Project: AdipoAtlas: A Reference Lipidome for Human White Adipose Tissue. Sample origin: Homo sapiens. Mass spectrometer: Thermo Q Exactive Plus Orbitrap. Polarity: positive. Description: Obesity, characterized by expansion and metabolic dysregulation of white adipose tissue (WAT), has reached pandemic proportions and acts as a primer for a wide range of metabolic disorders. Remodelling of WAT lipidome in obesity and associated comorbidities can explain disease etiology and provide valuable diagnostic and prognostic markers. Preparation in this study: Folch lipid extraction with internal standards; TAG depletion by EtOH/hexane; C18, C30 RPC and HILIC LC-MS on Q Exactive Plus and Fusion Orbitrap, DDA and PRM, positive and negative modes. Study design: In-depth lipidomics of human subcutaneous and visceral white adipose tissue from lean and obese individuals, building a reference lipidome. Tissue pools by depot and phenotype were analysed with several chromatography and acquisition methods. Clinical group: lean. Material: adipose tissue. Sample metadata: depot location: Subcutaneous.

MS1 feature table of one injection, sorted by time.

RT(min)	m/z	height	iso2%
47.50	216.086	1.7e7	-
47.51	141.001	9.0e6	-
47.51	103.956	6.8e6	-
47.51	214.085	2.5e6	-
47.52	144.982	2.6e7	-
47.54	105.954	2.9e6	-
47.55	226.952	3.7e6	-
47.55	199.189	2.4e6	-
47.55	125.987	1.9e6	-
47.56	149.023	3.2e6	-
47.56	214.085	2.5e6	-
47.57	158.027	2.9e7	-
47.57	212.074	2.5e6	-
47.60	103.956	7.1e6	-
47.61	141.001	8.9e6	-
47.61	105.954	3.1e6	-
47.62	226.952	4.0e6	-
47.63	158.027	2.8e7	-
47.64	164.013	3.2e6	-
47.64	159.011	2.4e6	-
47.64	125.986	1.9e6	-
47.65	214.085	2.4e6	-
47.68	226.952	4.0e6	-
47.70	149.023	3.7e6	-
47.70	406.329	3.2e6	-
47.70	214.085	2.5e6	-
47.72	144.982	2.5e7	-
47.72	103.956	6.7e6	-
47.74	105.954	3.1e6	-
47.75	103.956	6.8e6	-
47.76	164.013	3.2e6	-
47.76	159.011	2.1e6	-
47.76	125.987	2.0e6	-
47.78	144.982	2.4e7	-
47.80	102.128	1.1e8	-
47.80	103.956	6.6e6	-
47.80	149.023	3.4e6	-
47.81	158.027	2.9e7	-
47.84	144.982	2.6e7	48
47.84	105.954	3.2e6	-
47.84	214.085	2.5e6	-
47.85	158.027	2.8e7	-
47.85	141.001	8.8e6	-
47.85	103.956	7.1e6	-
47.87	214.095	2.5e6	-
47.87	125.987	2.1e6	-
47.89	164.013	2.9e6	-
47.89	105.954	3.1e6	-
47.90	158.027	3.0e7	-
47.91	177.055	2.5e6	-
47.92	145.017	2.3e6	-
47.94	103.956	7.1e6	-
47.94	149.023	3.6e6	-
47.96	226.952	3.9e6	-
47.96	164.013	3.0e6	-
47.96	159.011	2.1e6	-
47.99	145.017	2.5e6	-
48.01	141.001	9.1e6	-
48.02	158.027	2.9e7	-
48.02	226.952	3.9e6	-
48.02	102.128	1.1e8	-
48.02	103.956	6.9e6	-
48.04	141.001	8.6e6	-
48.04	100.076	4.6e6	-
48.04	125.987	2.0e6	-
48.06	144.982	2.7e7	-
48.06	146.980	1.3e7	-
48.06	164.013	3.3e6	-
48.06	214.085	2.6e6	-
48.07	103.956	7.2e6	-
48.08	158.027	2.7e7	-
48.08	226.952	3.8e6	-
48.09	125.987	1.9e6	-
48.10	149.023	3.6e6	-
48.12	214.085	2.3e6	-
48.15	214.084	2.4e6	-
48.16	159.011	2.8e6	-
48.19	166.011	2.0e6	-
48.21	214.085	2.9e6	-
48.21	125.987	2.0e6	-
48.21	103.956	7.1e6	-
48.23	226.952	3.9e6	-
48.24	146.980	1.2e7	-
48.26	158.027	2.9e7	-
48.28	105.954	2.7e6	-
48.28	226.952	4.0e6	-
48.28	214.095	2.0e6	-
48.31	149.023	3.5e6	-
48.31	159.031	2.3e6	-
48.34	159.011	2.0e6	-
48.35	141.001	9.0e6	-
48.37	144.982	2.7e7	-
48.37	214.095	2.2e6	5
48.38	164.013	3.9e6	-
48.38	159.011	2.5e6	-
48.38	125.987	1.9e6	-
48.40	158.027	2.8e7	-
48.40	103.956	7.2e6	-
48.40	105.954	3.3e6	-
48.40	215.089	2.8e6	-
48.40	226.952	4.1e6	-
48.42	145.017	2.4e6	-
48.44	164.013	2.8e6	-
48.44	214.095	2.0e6	-
48.47	146.980	1.3e7	-
48.47	226.952	4.2e6	-
48.48	164.013	3.1e6	-
48.49	214.084	2.8e6	-
48.49	125.987	2.1e6	-
48.50	158.027	3.0e7	-
48.51	159.011	2.3e6	-
48.52	103.956	9.8e6	-
48.52	105.954	5.3e6	-
48.53	146.980	1.9e7	-
48.53	226.952	4.0e6	-
48.53	121.966	2.7e6	-
48.54	288.922	2.2e6	-
48.56	145.986	4.0e6	-
48.56	214.095	2.1e6	-
48.57	145.017	4.2e6	-
48.59	103.956	2.5e7	-
48.59	220.935	2.0e6	-
48.60	146.980	5.9e7	-
48.60	103.956	4.7e7	-
48.61	158.027	2.9e7	-
48.62	118.087	3.5e6	-
48.62	214.084	2.5e6	-
48.62	215.089	2.4e6	-
48.65	105.954	2.1e7	-
48.66	146.980	8.5e7	-
48.66	121.966	1.1e7	-
48.69	215.089	2.3e6	-
48.70	125.986	1.1e7	-
48.70	233.915	2.5e6	-
48.71	105.954	2.6e7	-
48.71	147.984	4.9e6	-
48.71	133.960	2.8e6	-
48.71	224.128	2.3e6	-
48.72	164.013	2.2e7	-
48.72	121.966	1.4e7	-
48.72	166.011	9.6e6	-
48.72	186.044	4.4e6	-
48.72	163.028	2.1e6	-
48.73	125.987	1.3e7	-
48.73	145.986	1.1e7	-
48.73	147.984	5.1e6	-
48.75	103.956	6.6e7	-
48.75	158.027	2.5e7	-
48.75	100.076	4.1e6	-
48.78	105.954	3.2e7	-
48.78	214.918	2.8e6	-
48.79	131.962	7.7e6	-
48.79	125.987	1.4e7	-
48.79	167.013	2.3e6	-
48.80	103.956	7.0e7	-
48.80	147.984	5.7e6	-
48.80	144.979	2.0e6	-
48.82	133.960	4.0e6	-
48.83	103.956	7.1e7	45
48.85	103.956	7.2e7	-
48.85	147.984	6.0e6	-
48.86	145.017	4.6e6	-
48.86	100.076	4.3e6	-
48.87	103.956	7.4e7	-
48.91	103.956	7.7e7	-
48.91	105.954	3.4e7	-
48.91	121.966	1.8e7	-
48.91	235.913	2.2e6	-
48.94	145.979	2.4e6	-
48.95	125.987	1.2e7	-
48.96	158.027	2.1e7	-
48.96	118.087	2.7e6	-
48.98	103.956	8.3e7	-
48.98	105.954	3.9e7	-
48.98	133.960	4.6e6	-
48.98	121.966	2.0e7	-
49.00	166.011	7.7e6	-
49.00	145.979	2.7e6	-
49.01	163.004	2.1e6	-
49.02	144.986	2.3e6	-
49.03	133.960	5.0e6	-
49.03	100.076	4.0e6	-
49.04	145.017	3.5e6	-
49.04	166.012	6.1e6	-
49.08	103.956	8.1e7	46
49.08	158.027	2.1e7	-
49.08	214.084	2.2e6	-
49.09	121.966	1.9e7	-
49.10	133.960	4.8e6	-
49.11	131.962	9.4e6	-
49.11	147.984	6.5e6	-
49.13	100.076	4.0e6	-
49.15	118.087	2.8e6	-
49.15	145.017	2.0e6	-
49.16	121.966	2.0e7	-
49.16	123.965	9.7e6	-
49.17	214.084	1.9e6	-
49.18	121.966	2.0e7	-
49.19	144.980	2.3e6	-
49.19	118.065	2.2e6	-
49.20	100.076	4.3e6	-
49.22	103.956	7.8e7	-
49.22	105.954	3.6e7	-
49.22	141.001	6.5e6	-
49.23	147.984	7.2e6	-
49.23	252.910	2.1e6	-
49.24	103.956	7.9e7	44
49.24	133.960	4.4e6	-
49.25	158.027	2.0e7	-
49.25	121.966	1.8e7	-
49.27	145.979	2.7e6	-
49.28	103.956	7.7e7	-
49.29	105.954	3.3e7	-
49.30	118.087	2.9e6	-
49.32	166.011	7.5e6	-
49.35	103.956	6.9e7	-
49.36	103.956	7.4e7	-
49.36	121.966	1.7e7	-
49.37	105.954	3.5e7	-
49.38	158.027	2.2e7	-
49.38	133.960	3.9e6	-
49.40	147.984	6.5e6	-
49.40	145.979	2.4e6	-
49.41	103.956	7.3e7	-
49.41	158.027	2.2e7	-
49.42	105.954	3.5e7	-
49.42	144.979	2.2e6	-
49.42	214.084	2.0e6	-
49.42	103.956	6.9e7	-
49.44	133.960	4.0e6	-
49.48	147.984	6.3e6	-
49.49	164.013	1.5e7	-
49.50	105.954	3.2e7	-
49.53	121.966	1.7e7	-
49.54	118.087	3.0e6	-
49.54	144.985	1.9e6	15
49.55	103.956	6.7e7	-
49.56	125.987	3.7e6	-
49.59	214.085	2.0e6	-
49.60	158.027	2.1e7	-
49.61	103.956	6.6e7	-
49.62	147.984	5.4e6	-
49.65	100.076	4.4e6	-
49.65	133.960	3.2e6	-
49.68	103.956	6.4e7	-
49.68	125.987	2.7e6	-
49.69	103.956	5.6e7	-
49.70	214.084	2.0e6	-
49.73	164.013	1.5e7	-
49.73	121.966	1.5e7	-
49.73	145.986	1.2e7	46
49.73	125.987	2.5e6	-
49.73	118.065	2.2e6	-
49.73	145.979	2.2e6	-
49.74	103.956	6.2e7	-
49.75	103.956	6.2e7	-
49.75	158.027	2.4e7	-
49.76	166.012	5.0e6	-
49.77	100.076	3.9e6	-
49.79	118.087	2.7e6	-
49.81	158.027	2.0e7	-
49.82	146.980	1.0e8	-
49.82	100.076	4.0e6	-
49.84	144.980	1.9e6	-
49.85	141.001	6.5e6	-
49.85	100.076	3.8e6	-
49.86	146.980	1.0e8	-
49.86	103.956	5.8e7	-
49.86	131.962	6.6e6	-
49.87	105.954	2.7e7	-
49.89	125.987	2.1e6	-
49.91	118.087	2.9e6	-
49.92	103.956	5.5e7	44
49.94	103.956	5.5e7	45
49.94	158.027	2.3e7	-
49.94	147.984	4.1e6	-
49.94	215.089	2.3e6	-
49.95	214.095	1.9e6	-
49.97	103.132	1.4e7	-
50.00	166.011	5.3e6	-
50.00	100.076	4.3e6	-
50.00	121.966	1.3e7	-
50.01	105.954	2.4e7	-
50.01	158.027	2.3e7	-
50.01	141.001	6.9e6	-
50.02	133.960	3.0e6	-
50.03	166.011	5.3e6	-
50.04	147.984	4.3e6	-
50.05	131.962	5.4e6	-
50.06	145.986	9.3e6	-
50.06	214.084	2.0e6	-
50.06	215.089	2.1e6	-
50.10	164.013	1.0e7	-
50.10	166.011	4.2e6	-
50.10	125.987	2.0e6	-
50.11	103.956	4.9e7	-
50.11	145.986	8.9e6	-
50.11	118.087	3.1e6	-
50.13	121.966	1.1e7	-
50.16	214.084	1.9e6	-
50.17	158.027	2.2e7	-
50.18	103.132	1.5e7	-
50.18	121.966	1.1e7	-
50.18	133.960	2.5e6	-
50.19	146.980	8.9e7	-
50.20	105.954	2.1e7	-
50.21	103.956	4.4e7	-
50.21	121.966	1.1e7	-
50.21	118.065	2.1e6	-
50.21	215.089	1.9e6	-
50.22	105.954	2.0e7	-
50.22	166.011	4.6e6	-
50.25	164.013	1.0e7	-
50.25	147.984	4.4e6	-
50.26	103.956	4.3e7	-
50.27	158.027	2.0e7	-
50.28	105.954	2.0e7	-
50.28	103.132	1.4e7	-
50.32	147.984	3.5e6	-
50.32	118.087	3.0e6	-
50.33	103.956	4.3e7	-
50.33	158.027	2.2e7	-
50.34	133.960	2.2e6	-
50.35	145.986	8.0e6	-
50.36	146.980	8.1e7	-
50.36	103.956	4.2e7	47
50.38	164.013	8.4e6	-
50.38	118.087	3.0e6	-
50.39	214.085	2.1e6	-
50.41	103.956	3.8e7	-
50.41	145.986	7.1e6	-
50.43	133.960	2.1e6	-
50.44	146.980	7.6e7	-
50.45	100.076	4.3e6	-
50.48	105.954	1.6e7	-
50.48	147.984	3.6e6	-
50.49	103.956	3.8e7	-
50.49	131.962	4.5e6	-
50.49	133.960	2.1e6	-
50.51	164.013	8.2e6	-
50.51	166.011	3.8e6	-
50.51	103.956	3.8e7	-
50.52	105.954	1.8e7	-
50.52	215.089	2.3e6	-
50.53	103.956	3.8e7	-
50.54	164.013	8.1e6	-
50.55	145.986	7.1e6	-
50.56	103.956	3.6e7	-
50.59	103.956	3.5e7	-
50.59	103.132	1.4e7	-
50.59	100.076	4.2e6	-
50.60	164.013	7.8e6	-
50.60	166.011	3.8e6	-
50.61	145.986	7.0e6	-
50.62	158.027	1.9e7	-
50.62	118.087	3.0e6	-
50.64	146.980	6.9e7	-
50.64	118.065	2.3e6	-
50.65	158.027	2.1e7	-
50.65	131.962	3.9e6	-
50.65	215.089	2.2e6	-
50.67	103.956	3.5e7	-
50.67	164.013	6.8e6	-
50.71	123.965	3.6e6	-
50.71	199.189	1.9e6	-
50.73	164.013	6.9e6	-
50.73	166.011	3.2e6	-
50.74	100.076	4.1e6	-
50.75	105.954	1.5e7	-
50.79	133.960	1.9e6	-
50.81	103.956	3.4e7	-
50.81	158.027	2.1e7	-
50.83	141.001	6.9e6	-
50.83	214.084	2.0e6	-
50.85	166.011	2.8e6	-
50.88	103.956	3.2e7	-
50.88	118.087	3.1e6	-
50.89	118.065	1.9e6	-
50.90	146.980	5.8e7	-
50.90	123.965	3.7e6	-
50.94	100.076	3.8e6	-
50.95	215.089	1.9e6	-
50.96	105.954	1.5e7	-
50.96	145.986	5.5e6	-
50.98	164.013	6.0e6	-
51.01	158.027	2.2e7	-
51.04	158.027	2.1e7	-
51.04	141.001	6.8e6	-
51.06	103.956	3.0e7	-
51.08	103.956	2.9e7	-
51.08	100.076	4.0e6	-
51.08	131.962	3.2e6	-
51.09	105.954	1.3e7	-
51.09	164.013	5.5e6	-
51.10	103.956	2.9e7	-
51.10	123.965	3.5e6	-
51.11	146.980	5.5e7	-
51.11	145.986	5.5e6	-
51.12	141.001	6.7e6	-
51.13	103.956	2.8e7	-
